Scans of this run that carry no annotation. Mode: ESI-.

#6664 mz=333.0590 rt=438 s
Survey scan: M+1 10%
78.9604 / 32; 96.9706 / 7; 150.9832 / 1; 152.9996 / 100; 171.0042 / 10
241.0155 / 75; 259.0270 / 4; 333.0627 / 45

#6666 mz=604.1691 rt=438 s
78.9567 / 15; 78.9667 / 3; 96.9678 / 3; 111.0196 / 5; 158.9253 / 100
174.9757 / 5; 176.9328 / 11; 238.8955 / 5; 272.9593 / 13; 282.0292 / 4
290.9668 / 4; 305.0149 / 10; 333.0551 / 4; 362.0045 / 4; 380.0205 / 25
384.9863 / 49; 385.9740 / 4; 402.9971 / 83; 403.9962 / 4; 464.9555 / 4
482.9572 / 19; 486.0377 / 4

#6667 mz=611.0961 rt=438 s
78.9580 / 8; 96.9636 / 8; 158.9324 / 24; 272.9546 / 16; 282.0386 / 8
284.0456 / 8; 285.0554 / 16; 305.0198 / 8; 308.0211 / 8; 323.0105 / 8
380.0068 / 24; 384.9808 / 24; 386.9822 / 16; 387.9863 / 16; 388.9833 / 16
388.9999 / 16; 389.9983 / 16; 402.9886 / 52; 604.0350 / 16; 606.0743 / 16
607.0813 / 16; 611.0936 / 100

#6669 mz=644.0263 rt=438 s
198.9093 / 3; 238.8890 / 16; 240.9305 / 3; 282.0410 / 5; 300.0390 / 3
300.0536 / 5; 312.9432 / 3; 316.9105 / 3; 401.9879 / 8; 417.9709 / 17
424.9779 / 11; 443.9971 / 5; 459.9606 / 5; 495.0160 / 11; 510.9931 / 8
528.9903 / 8; 529.0161 / 6; 585.0410 / 8; 601.0308 / 26; 628.0564 / 66
629.0533 / 11; 644.0276 / 100

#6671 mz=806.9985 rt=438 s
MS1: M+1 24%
402.9943 / 100; 403.9850 / 1; 482.9634 / 3; 806.9995 / 2

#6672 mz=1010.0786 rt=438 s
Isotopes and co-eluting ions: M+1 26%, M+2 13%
402.9943 / 15; 606.0708 / 100; 607.0709 / 3; 806.9995 / 4; 1010.0751 / 5

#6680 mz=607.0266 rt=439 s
78.9593 / 9; 96.9706 / 3; 158.9254 / 7; 176.9367 / 5; 260.9576 / 3
272.9571 / 12; 273.9609 / 4; 282.0364 / 30; 283.0426 / 26; 300.0489 / 10
301.0526 / 7; 305.0200 / 4; 306.0197 / 3; 323.0284 / 15; 324.0318 / 14
362.0047 / 29; 363.0080 / 24; 384.9838 / 82; 385.9880 / 100; 402.9945 / 32
403.9965 / 29; 509.0989 / 4

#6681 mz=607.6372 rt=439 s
78.9605 / 26; 96.9706 / 11; 158.9237 / 25; 176.9367 / 14; 272.9594 / 29
273.9609 / 13; 282.0364 / 44; 283.0450 / 28; 284.0434 / 27; 300.0514 / 13
323.0309 / 20; 324.0267 / 14; 325.0316 / 14; 362.0047 / 33; 363.0026 / 22
364.0072 / 31; 384.9838 / 100; 385.9853 / 81; 386.9908 / 98; 402.9945 / 31
403.9909 / 23; 405.0026 / 37

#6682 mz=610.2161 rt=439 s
78.9568 / 5; 158.9254 / 6; 272.9548 / 5; 282.0364 / 7; 283.0450 / 6
284.0434 / 8; 302.0530 / 4; 323.0334 / 7; 362.0047 / 10; 363.0080 / 4
364.0045 / 8; 384.9811 / 17; 385.9880 / 14; 386.9908 / 25; 387.9948 / 4
388.9808 / 4; 402.9945 / 10; 403.9993 / 5; 404.9998 / 11; 606.0781 / 5
607.0714 / 15; 608.0792 / 100

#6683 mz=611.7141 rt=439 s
78.9593 / 9; 96.9665 / 5; 158.9219 / 5; 284.0363 / 9; 323.0157 / 9
361.9940 / 9; 364.0153 / 14; 384.9728 / 9; 384.9893 / 9; 385.9798 / 9
386.0018 / 9; 386.9880 / 9; 387.9838 / 9; 388.9836 / 9; 402.9804 / 14
405.0082 / 9; 406.9930 / 9; 606.0574 / 9; 607.0921 / 25; 608.0757 / 100
608.1866 / 9; 610.0871 / 63

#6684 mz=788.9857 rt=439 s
158.9184 / 1; 266.1334 / 1; 272.9525 / 1; 364.0153 / 1; 384.9838 / 10
385.9715 / 1; 388.9725 / 1; 402.9832 / 3; 446.9424 / 1; 464.9497 / 77
465.9349 / 2; 482.9544 / 6; 606.0781 / 7; 608.0688 / 3; 610.0906 / 2
629.0397 / 4; 629.0854 / 2; 691.0012 / 10; 691.0271 / 6; 709.0054 / 6
709.0279 / 2; 788.9795 / 100

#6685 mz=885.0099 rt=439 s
158.9254 / 9; 384.9756 / 9; 384.9838 / 17; 402.9804 / 9; 464.9588 / 35
481.0017 / 9; 560.9332 / 9; 560.9698 / 17; 578.9702 / 9; 606.0677 / 9
608.0966 / 9; 629.0361 / 9; 629.0749 / 9; 690.9865 / 9; 786.9837 / 9
787.0231 / 9; 788.9835 / 43; 805.0452 / 9; 885.0083 / 100

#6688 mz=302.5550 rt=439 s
41.9980 / 57; 62.9638 / 2; 78.9593 / 100; 96.9720 / 22; 111.0196 / 50
112.0227 / 2; 119.9866 / 2; 150.9816 / 2; 158.9254 / 56; 164.0338 / 1
174.9796 / 2; 176.9367 / 14; 222.0150 / 2; 240.0285 / 2; 244.0004 / 3
260.9576 / 2; 262.0142 / 3; 264.0286 / 2; 272.9548 / 2; 282.0388 / 23
283.0426 / 1; 300.0416 / 3

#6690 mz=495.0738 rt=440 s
78.9555 / 22; 96.9706 / 22; 128.0363 / 11; 146.0484 / 11; 158.9237 / 55
158.9378 / 22; 174.9703 / 11; 176.9423 / 22; 247.0696 / 11; 256.1339 / 11
272.9502 / 33; 273.9539 / 33; 274.9642 / 22; 282.0411 / 100; 283.0379 / 33
290.9622 / 22; 300.0367 / 44; 362.0154 / 22; 363.0080 / 22; 379.9961 / 22
380.0125 / 44; 381.0185 / 33

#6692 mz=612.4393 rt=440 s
272.9571 / 2; 282.0388 / 8; 300.0489 / 3; 305.0176 / 1; 323.0284 / 4
362.0074 / 7; 384.9866 / 19; 402.9917 / 8; 606.0712 / 100; 607.0956 / 1

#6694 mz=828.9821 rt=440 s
238.8957 / 64; 318.8598 / 4; 384.9811 / 4; 403.0030 / 36; 403.9937 / 2
406.9590 / 4; 464.9346 / 2; 482.9822 / 4; 503.3419 / 2; 504.9383 / 100
505.9334 / 4; 505.9555 / 2; 544.9055 / 5; 584.8918 / 4; 584.9224 / 2
606.0712 / 22; 730.9329 / 2; 730.9747 / 4; 820.3309 / 2; 828.9902 / 21

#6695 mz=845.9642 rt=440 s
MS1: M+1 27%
238.1535 / 1; 238.8935 / 100; 318.8522 / 1; 402.9945 / 3; 403.9909 / 1
441.9716 / 13; 504.9225 / 1; 504.9478 / 4; 606.0297 / 1; 606.0746 / 9
642.8982 / 11; 845.9752 / 3

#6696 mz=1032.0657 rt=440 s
238.8848 / 9; 402.9917 / 32; 441.9598 / 2; 482.9390 / 2; 504.9415 / 7
504.9731 / 3; 606.0781 / 83; 607.0748 / 5; 629.0291 / 2; 642.8840 / 2
707.9620 / 2; 708.0181 / 66; 708.8146 / 2; 708.8371 / 2; 709.0129 / 5
709.0391 / 4; 828.9862 / 44; 829.9575 / 3; 829.9858 / 3; 830.0303 / 2
1028.7657 / 2; 1032.0675 / 100

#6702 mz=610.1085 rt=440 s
78.9666 / 21; 158.9250 / 43; 238.8842 / 21; 272.9565 / 33; 274.9612 / 21
282.0381 / 30; 284.0522 / 21; 323.0276 / 27; 324.0284 / 21; 325.0258 / 27
364.0037 / 27; 365.0097 / 30; 366.0144 / 21; 384.9746 / 63; 385.9954 / 30
386.9871 / 70; 387.9856 / 43; 388.9937 / 63; 402.9907 / 51; 405.0044 / 31
407.0061 / 58; 606.0767 / 100

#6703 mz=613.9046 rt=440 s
78.9603 / 34; 158.9268 / 23; 272.9565 / 11; 282.0357 / 11; 283.0348 / 11
284.0285 / 11; 285.0477 / 11; 286.0474 / 23; 308.0280 / 11; 323.0276 / 46
324.0234 / 11; 326.0323 / 11; 369.9903 / 23; 384.9829 / 75; 386.9926 / 34
387.9939 / 23; 389.0076 / 23; 410.9788 / 46; 428.9839 / 34; 606.0594 / 23
606.0939 / 23; 610.0891 / 100

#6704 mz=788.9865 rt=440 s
158.9250 / 2; 272.9634 / 2; 384.9857 / 12; 402.9879 / 5; 464.9516 / 75
465.9520 / 2; 482.9564 / 7; 482.9903 / 2; 606.0698 / 2; 610.0822 / 1
629.0557 / 5; 691.0106 / 12; 709.0262 / 3; 770.9539 / 1; 788.9934 / 100

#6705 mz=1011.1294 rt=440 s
402.9935 / 8; 403.9955 / 4; 464.9486 / 2; 482.9533 / 1; 606.0698 / 63
607.0768 / 100; 608.0812 / 5; 686.8431 / 1; 788.9934 / 1; 807.0020 / 3
807.9963 / 6

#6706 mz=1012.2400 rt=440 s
158.9197 / 1; 402.9879 / 7; 403.9843 / 3; 404.9846 / 3; 482.9533 / 2
483.9574 / 1; 484.9749 / 1; 605.1810 / 1; 606.0732 / 73; 607.0768 / 61
608.0778 / 100; 609.0830 / 7; 686.0405 / 1; 686.0626 / 1; 686.8615 / 1
806.9980 / 3; 807.9763 / 3; 808.0082 / 3; 809.0071 / 12; 809.1510 / 3
1009.0554 / 2; 1012.2359 / 78

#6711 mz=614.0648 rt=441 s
78.9578 / 11; 96.9690 / 5; 111.0164 / 5; 112.0210 / 5; 150.9743 / 5
158.9286 / 100; 176.9306 / 11; 210.9934 / 5; 238.8821 / 5; 246.0166 / 5
264.0166 / 5; 272.9565 / 11; 280.0218 / 11; 290.0323 / 5; 323.0276 / 38
369.9821 / 11; 385.9816 / 21; 403.0020 / 11; 403.9871 / 11; 410.9788 / 45
483.9481 / 16; 516.0933 / 11

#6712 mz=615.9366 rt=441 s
78.9566 / 33; 323.0276 / 100; 403.9984 / 67; 424.9771 / 33; 516.0933 / 33
518.0136 / 33; 586.2845 / 33; 606.0939 / 100; 614.0381 / 67; 614.0521 / 33
614.0729 / 67

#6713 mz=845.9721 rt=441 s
158.9304 / 1; 238.8886 / 100; 318.8615 / 1; 402.9935 / 1; 403.0189 / 1
403.9955 / 1; 441.9616 / 15; 521.9322 / 1; 606.0698 / 8; 642.8788 / 10
747.9454 / 2

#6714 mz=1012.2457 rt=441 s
78.9616 / 2; 238.8951 / 4; 384.9746 / 2; 402.9992 / 6; 403.9927 / 2
404.9931 / 4; 604.1721 / 2; 606.0732 / 61; 607.0699 / 49; 608.0778 / 100
609.0760 / 11; 687.0530 / 2; 687.8746 / 2; 806.9980 / 2; 807.9843 / 4
808.0202 / 3; 808.9152 / 2; 808.9951 / 13; 809.1510 / 4; 809.1749 / 4
810.0026 / 2; 810.0386 / 2

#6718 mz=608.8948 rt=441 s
78.9629 / 16; 158.9234 / 22; 272.9568 / 18; 282.0384 / 28; 283.0446 / 24
284.0407 / 20; 285.0433 / 19; 323.0355 / 19; 325.0337 / 16; 326.0326 / 16
362.0042 / 16; 363.0074 / 17; 364.0121 / 33; 365.0127 / 25; 384.9833 / 51
385.9820 / 41; 386.9875 / 90; 387.9888 / 100; 402.9940 / 24; 404.0101 / 18
405.0020 / 45; 405.9952 / 42

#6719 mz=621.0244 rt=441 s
78.9566 / 6; 78.9641 / 3; 96.9719 / 5; 111.0180 / 3; 158.9270 / 6
236.9750 / 5; 282.0455 / 8; 297.0041 / 85; 323.0254 / 85; 324.0313 / 5
362.0015 / 5; 380.0120 / 35; 384.9833 / 13; 385.9903 / 8; 386.9875 / 6
387.9915 / 11; 402.9883 / 100; 403.9960 / 5; 604.0588 / 6; 606.0704 / 5
609.0767 / 79; 621.0294 / 37

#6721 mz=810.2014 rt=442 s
78.9579 / 5; 384.9750 / 10; 385.9875 / 6; 402.9940 / 60; 403.9960 / 47
404.9964 / 45; 406.0093 / 33; 485.1302 / 7; 486.1210 / 12; 526.1143 / 14
527.1107 / 15; 606.0669 / 65; 607.0775 / 100

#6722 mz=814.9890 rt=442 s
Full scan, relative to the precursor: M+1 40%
283.0327 / 1; 384.9750 / 3; 384.9916 / 3; 402.9799 / 4; 402.9968 / 5
403.9931 / 5; 404.9964 / 4; 405.0190 / 3; 406.0065 / 5; 410.9935 / 3
486.1334 / 3; 490.9473 / 47; 527.1107 / 3; 606.0911 / 5; 607.0775 / 12
717.0075 / 3; 809.1398 / 5; 809.1638 / 5; 809.1998 / 3; 810.1514 / 69
811.1756 / 6; 814.9859 / 100

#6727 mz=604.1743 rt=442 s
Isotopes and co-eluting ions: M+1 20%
78.9579 / 11; 96.9733 / 8; 111.0195 / 13; 158.9252 / 38; 176.9364 / 8
211.0038 / 5; 272.9521 / 8; 280.0244 / 21; 282.0431 / 23; 283.0422 / 5
290.9690 / 5; 298.0293 / 5; 305.0196 / 11; 323.0229 / 100; 359.9832 / 5
362.0042 / 8; 380.0065 / 99; 381.0125 / 8; 384.9723 / 67; 402.9940 / 98
535.0344 / 13; 586.0538 / 8

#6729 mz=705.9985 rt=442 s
242.8513 / 16; 324.8640 / 5; 354.8642 / 7; 354.8801 / 7; 365.9637 / 5
381.9593 / 5; 381.9758 / 5; 401.9876 / 7; 402.9799 / 10; 424.9747 / 10
443.9998 / 7; 468.9114 / 48; 495.0156 / 10; 502.9157 / 36; 549.0224 / 7
585.0406 / 7; 585.0576 / 10; 628.0559 / 100; 629.0494 / 24; 669.9613 / 21
669.9868 / 37; 705.9995 / 15

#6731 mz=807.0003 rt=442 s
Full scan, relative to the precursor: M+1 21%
402.9940 / 100; 403.9903 / 2; 482.9630 / 4; 806.9989 / 3

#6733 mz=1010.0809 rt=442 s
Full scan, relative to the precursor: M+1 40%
402.9911 / 6; 606.0704 / 100; 607.0740 / 4; 806.9869 / 8; 809.1439 / 9

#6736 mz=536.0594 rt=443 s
78.9578 / 14; 96.9690 / 10; 111.0224 / 1; 138.9799 / 1; 158.9216 / 2
211.0016 / 10; 212.0049 / 6; 272.9565 / 3; 273.9626 / 1; 280.0218 / 2
281.0150 / 2; 290.9640 / 4; 291.9739 / 3; 305.0120 / 1; 306.0116 / 1
323.0277 / 93; 324.0336 / 100; 325.0309 / 9; 384.9830 / 9; 385.9817 / 11
402.9937 / 3; 404.0069 / 4

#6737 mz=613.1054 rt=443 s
78.9566 / 12; 96.9649 / 8; 158.9286 / 12; 210.9995 / 20; 211.0077 / 8
212.0049 / 8; 272.9589 / 8; 322.0410 / 8; 323.0302 / 100; 324.0311 / 72
346.0467 / 8; 364.9802 / 8; 368.9937 / 12; 369.9796 / 8; 370.0012 / 8
382.9950 / 24; 384.9747 / 8; 409.9911 / 16; 410.9761 / 16; 516.0839 / 12
536.0289 / 12; 558.9802 / 12

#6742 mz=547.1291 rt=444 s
78.9603 / 22; 96.9704 / 3; 122.9831 / 2; 154.0632 / 2; 171.0040 / 3
172.9388 / 2; 184.9442 / 2; 192.9887 / 2; 232.9064 / 2; 250.9137 / 2
272.9565 / 2; 302.9664 / 2; 304.0385 / 39; 323.0277 / 6; 323.0428 / 4
336.0539 / 3; 383.9994 / 4; 384.9830 / 4; 403.0021 / 4; 416.0192 / 4
428.0242 / 100; 429.0219 / 4

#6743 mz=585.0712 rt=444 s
78.9591 / 23; 96.9607 / 52; 96.9690 / 23; 158.9162 / 12; 158.9233 / 45
171.9663 / 12; 171.9792 / 29; 176.9363 / 23; 238.8865 / 12; 282.0358 / 80
284.0002 / 17; 284.0168 / 17; 300.0410 / 17; 304.0361 / 23; 362.0093 / 57
380.0172 / 100; 424.0103 / 35; 428.0184 / 80; 442.0208 / 52; 473.0981 / 17
487.0970 / 17; 585.0707 / 55

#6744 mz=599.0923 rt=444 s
78.9578 / 17; 110.9868 / 48; 158.9304 / 3; 171.9810 / 3; 229.9927 / 3
230.0034 / 3; 304.0263 / 5; 322.0410 / 4; 323.0327 / 3; 336.0487 / 3
337.1598 / 3; 346.0572 / 3; 380.0145 / 3; 383.9911 / 5; 402.0013 / 3
416.0249 / 5; 428.0271 / 95; 429.0219 / 4; 473.0767 / 100; 474.0857 / 4
487.0908 / 5; 487.1249 / 4

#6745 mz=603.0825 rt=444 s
78.9591 / 3; 96.9677 / 2; 110.9824 / 2; 111.0209 / 2; 137.9943 / 1
158.9216 / 17; 176.9344 / 4; 264.0281 / 1; 269.9516 / 2; 272.9542 / 2
282.0382 / 23; 344.0031 / 2; 361.9986 / 12; 380.0117 / 100; 381.0176 / 2
381.9810 / 8; 384.9913 / 6; 402.9880 / 11; 428.0184 / 2; 473.0828 / 3
586.0432 / 2; 599.0852 / 2

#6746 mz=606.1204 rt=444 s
78.9591 / 5; 96.9690 / 2; 111.0194 / 2; 158.9251 / 4; 176.9344 / 2
260.9570 / 2; 264.0281 / 2; 272.9542 / 10; 282.0382 / 28; 300.0483 / 8
305.0194 / 4; 323.0277 / 24; 343.9926 / 1; 362.0013 / 30; 384.9830 / 100
385.9872 / 1; 402.9937 / 42; 508.0933 / 2

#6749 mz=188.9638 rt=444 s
62.9626 / 2; 73.0387 / 2; 76.9666 / 2; 78.9616 / 100; 94.9799 / 2
138.9252 / 11; 156.9385 / 3; 170.9415 / 2

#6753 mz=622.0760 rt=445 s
78.9616 / 2; 96.9704 / 2; 158.9233 / 8; 176.9363 / 3; 280.0171 / 2
282.0382 / 17; 298.0363 / 2; 300.0458 / 3; 337.1469 / 2; 362.0119 / 5
380.0145 / 100; 381.0204 / 4; 384.9803 / 4; 402.9908 / 11; 484.2048 / 3
502.2034 / 2; 599.2262 / 7; 599.2640 / 2; 604.0652 / 13; 605.0637 / 3
617.2388 / 14; 622.0728 / 36

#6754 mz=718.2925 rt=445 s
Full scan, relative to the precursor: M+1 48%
282.0334 / 1; 337.1418 / 3; 380.0117 / 4; 453.2134 / 1; 474.2173 / 1
483.2190 / 2; 492.1744 / 1; 501.2309 / 2; 536.1818 / 3; 536.2047 / 3
554.2065 / 1; 581.2161 / 4; 599.2228 / 15; 617.2388 / 2; 622.0693 / 2
638.2416 / 2; 656.2438 / 1; 682.2735 / 16; 683.2795 / 2; 700.2759 / 42
701.2802 / 5; 718.2905 / 100

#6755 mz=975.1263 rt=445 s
337.1469 / 5; 428.0184 / 5; 428.0417 / 5; 581.2330 / 5; 599.2365 / 9
606.0665 / 75; 607.0700 / 5; 607.0942 / 5; 626.0745 / 5; 628.0590 / 100
629.0418 / 7; 682.2515 / 7; 700.2685 / 17; 701.2877 / 5; 708.0203 / 5
718.2830 / 65; 719.2851 / 5; 719.3265 / 5; 772.0312 / 5; 916.1204 / 7
916.1502 / 7; 975.1241 / 68

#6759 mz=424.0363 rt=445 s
42.0016 / 3; 74.0062 / 3; 74.0207 / 3; 78.9566 / 100; 86.0238 / 3
99.0515 / 3; 105.9949 / 3; 120.0126 / 5; 128.0329 / 3; 134.0450 / 3
143.0427 / 4; 166.0190 / 3; 175.0127 / 7; 177.0372 / 3; 179.0547 / 3
191.0475 / 3; 225.0544 / 8; 253.0483 / 5; 271.0632 / 4; 303.0373 / 4
388.0079 / 15; 406.0175 / 13

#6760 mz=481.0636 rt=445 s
78.9591 / 49; 111.0179 / 100; 134.0450 / 38; 135.0474 / 8; 158.9251 / 12
160.0075 / 8; 163.0541 / 8; 165.0645 / 12; 174.9811 / 8; 179.0471 / 8
181.0608 / 12; 209.0609 / 8; 210.9975 / 12; 225.0544 / 26; 253.0461 / 49
259.0403 / 8; 271.0516 / 16; 272.9728 / 8; 287.0274 / 8; 305.0464 / 8
328.0474 / 16; 347.0591 / 19

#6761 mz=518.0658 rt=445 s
78.9591 / 21; 96.9690 / 4; 134.0434 / 2; 210.9955 / 2; 211.0016 / 2
346.0572 / 100; 347.0538 / 4; 347.0617 / 2; 388.0051 / 5; 388.0383 / 2
406.0232 / 12; 407.0290 / 2; 467.9835 / 2; 481.9966 / 4; 482.0275 / 2

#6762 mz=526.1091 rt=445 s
41.9952 / 1; 78.9553 / 4; 96.9649 / 4; 111.0209 / 7; 150.9865 / 1
192.9887 / 4; 194.9319 / 1; 211.0016 / 3; 228.9987 / 1; 229.0178 / 3
280.0171 / 1; 282.0358 / 5; 300.0507 / 5; 301.0495 / 1; 323.0277 / 9
323.0479 / 3; 346.0284 / 3; 346.0493 / 23; 406.0600 / 1; 414.0783 / 4
483.0986 / 7; 526.1042 / 100

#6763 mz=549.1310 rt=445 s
78.9591 / 7; 96.9690 / 3; 110.0370 / 1; 134.0515 / 5; 192.9770 / 1
209.0528 / 1; 211.0057 / 4; 243.0329 / 3; 272.9426 / 1; 282.0382 / 3
300.0459 / 3; 304.0484 / 1; 305.0857 / 1; 306.0436 / 3; 323.0277 / 4
346.0546 / 30; 414.0869 / 3; 428.0300 / 7; 430.0295 / 7; 526.0914 / 7
526.1171 / 11; 549.1340 / 100

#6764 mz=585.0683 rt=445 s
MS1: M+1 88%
78.9578 / 13; 96.9580 / 13; 158.9251 / 26; 171.9774 / 20; 171.9884 / 13
176.9326 / 13; 251.9387 / 13; 260.9593 / 13; 264.0327 / 13; 282.0429 / 33
283.9978 / 20; 300.0459 / 13; 346.0546 / 13; 361.9959 / 44; 380.0200 / 80
424.0074 / 26; 430.0383 / 13; 442.0120 / 13; 473.0369 / 13; 473.0675 / 13
542.0545 / 20; 549.1274 / 100

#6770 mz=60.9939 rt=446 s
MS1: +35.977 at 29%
60.9892 / 100

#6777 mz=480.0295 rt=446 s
78.9591 / 32; 86.0225 / 2; 96.9677 / 6; 100.0370 / 2; 110.9854 / 2
119.0325 / 2; 127.0838 / 2; 134.0466 / 3; 143.0511 / 3; 153.0585 / 2
171.0775 / 3; 197.0525 / 6; 211.0016 / 5; 212.9389 / 5; 215.0664 / 5
225.0523 / 6; 253.0439 / 6; 271.0539 / 3; 346.0546 / 100; 347.0591 / 5
436.1440 / 3; 444.9444 / 3

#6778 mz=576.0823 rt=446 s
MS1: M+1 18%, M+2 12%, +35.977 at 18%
78.9591 / 7; 96.9690 / 5; 138.9782 / 2; 176.9363 / 2; 211.0057 / 12
229.0135 / 47; 253.0372 / 2; 328.0398 / 2; 346.0546 / 100; 347.0512 / 4
426.0120 / 2; 467.9774 / 2; 480.0797 / 2; 525.9560 / 2; 539.9857 / 2

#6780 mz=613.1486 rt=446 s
78.9578 / 7; 96.9635 / 1; 279.0375 / 1; 322.0410 / 100; 323.0529 / 3
346.0520 / 13; 347.0460 / 1; 383.0115 / 1

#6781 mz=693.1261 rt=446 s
78.9553 / 1; 322.0461 / 7; 346.0520 / 100; 347.0591 / 3; 426.0178 / 1
693.1290 / 1

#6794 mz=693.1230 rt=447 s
78.9603 / 1; 323.0250 / 1; 323.0402 / 1; 346.0518 / 100; 347.0667 / 3
426.0205 / 1; 549.1370 / 6; 693.1286 / 1

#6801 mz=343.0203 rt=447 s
74.0255 / 4; 78.9603 / 100; 96.9690 / 7; 100.0075 / 3; 108.0430 / 3
111.0579 / 4; 123.0563 / 7; 128.0725 / 3; 139.0891 / 12; 153.0758 / 6
165.0626 / 7; 171.0076 / 93; 171.0737 / 4; 171.0847 / 4; 178.8797 / 7
183.0780 / 6; 197.0662 / 4; 209.0568 / 3; 212.9675 / 24; 214.0516 / 3
215.0622 / 4; 241.0478 / 3

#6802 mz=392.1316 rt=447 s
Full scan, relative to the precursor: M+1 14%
41.9970 / 17; 58.0259 / 17; 71.0163 / 17; 78.9590 / 67; 88.0346 / 17
96.9704 / 67; 97.0382 / 34; 115.0045 / 34; 128.0360 / 17; 132.0304 / 67
139.0825 / 17; 153.0289 / 17; 156.0736 / 67; 156.0894 / 17; 157.0582 / 51
169.0690 / 17; 171.0076 / 100; 178.8910 / 34; 212.9655 / 34; 228.1000 / 34
254.0819 / 34; 272.0865 / 67

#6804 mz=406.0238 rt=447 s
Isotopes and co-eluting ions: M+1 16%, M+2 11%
74.0098 / 5; 78.9578 / 100; 83.0166 / 15; 87.0106 / 43; 96.9662 / 5
103.0600 / 5; 110.9898 / 25; 122.0623 / 5; 126.0547 / 10; 126.0657 / 5
128.0312 / 5; 130.0455 / 5; 134.0531 / 10; 134.0677 / 5; 139.0361 / 5
140.0703 / 10; 142.0529 / 15; 150.0537 / 10; 154.0492 / 10; 168.0656 / 10
290.0897 / 51; 388.0049 / 10

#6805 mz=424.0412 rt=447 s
78.9590 / 100; 96.9635 / 2; 105.9992 / 4; 108.0430 / 2; 124.0419 / 2
127.0569 / 2; 128.0344 / 2; 134.0466 / 3; 143.0494 / 3; 152.0328 / 2
155.0833 / 2; 163.0576 / 2; 165.0680 / 4; 181.0607 / 3; 196.0222 / 5
197.0623 / 3; 209.0527 / 3; 225.0522 / 18; 253.0527 / 9; 271.0515 / 5
388.0132 / 23; 406.0202 / 9

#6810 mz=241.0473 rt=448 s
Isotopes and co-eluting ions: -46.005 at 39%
59.0116 / 10; 66.0364 / 20; 78.9591 / 67; 78.9666 / 31; 78.9703 / 20
96.9704 / 31; 111.0594 / 10; 120.9703 / 10; 123.0548 / 100; 125.0392 / 31
138.0389 / 10; 153.0672 / 31

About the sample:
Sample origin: Homo sapiens
Instrument: ABI Sciex 6600 TripleTOF
Study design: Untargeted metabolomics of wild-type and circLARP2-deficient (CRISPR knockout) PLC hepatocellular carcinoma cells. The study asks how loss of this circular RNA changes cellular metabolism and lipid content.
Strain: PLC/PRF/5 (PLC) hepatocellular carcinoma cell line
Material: Cultured cells
Genotype: wild type
Run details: chromatography: HILIC; ACQUITY UPLC BEH Amide (100 x 2.1mm,1.7um)
Project: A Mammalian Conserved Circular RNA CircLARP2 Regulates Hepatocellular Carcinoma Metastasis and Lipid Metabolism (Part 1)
